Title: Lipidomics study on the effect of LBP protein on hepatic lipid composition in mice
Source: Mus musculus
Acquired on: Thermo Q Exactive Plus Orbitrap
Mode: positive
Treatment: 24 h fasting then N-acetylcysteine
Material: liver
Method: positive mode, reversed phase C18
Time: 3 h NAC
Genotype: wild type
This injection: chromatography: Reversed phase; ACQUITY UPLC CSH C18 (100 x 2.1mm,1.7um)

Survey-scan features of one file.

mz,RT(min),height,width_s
460.2815,2.40,4.6e5,7
437.1926,2.40,4.1e5,14
733.5765,2.40,3.7e5,9
337.2727,2.40,3.6e5,13
755.5022,2.42,1.0e6,9
439.2358,2.42,5.2e5,14
490.4454,2.42,4.3e5,10
468.3076,2.44,3.2e6,12
511.3169,2.47,3.1e6,10
489.3348,2.47,1.2e6,12
561.3326,2.47,8.0e5,10
468.4020,2.47,7.3e5,9
486.2945,2.47,7.3e5,13
534.4508,2.47,6.5e5,12
359.2717,2.47,4.9e5,12
446.4194,2.49,3.1e6,12
429.2256,2.49,1.4e6,10
226.1461,2.49,1.0e6,12
672.5250,2.49,6.1e5,17
534.3926,2.49,5.0e5,10
430.2335,2.51,6.4e6,12
428.2181,2.51,8.3e5,13
424.3753,2.53,2.3e6,11
628.4988,2.53,6.5e5,16
461.2710,2.53,4.1e5,31
354.3358,2.53,3.9e5,16
380.3489,2.55,1.1e6,9
370.4033,2.55,6.6e5,13
926.8139,2.55,4.7e5,27
742.6120,2.55,4.0e5,7
504.4036,2.55,3.8e5,12
720.6304,2.55,3.8e5,8
905.8334,2.55,3.5e5,26
584.4717,2.58,6.8e5,19
312.3616,2.58,5.1e5,13
537.3321,2.60,2.5e6,9
475.3860,2.60,6.1e5,8
483.0103,2.60,6.1e5,9
553.3058,2.60,4.6e5,8
300.2888,2.62,1.5e6,9
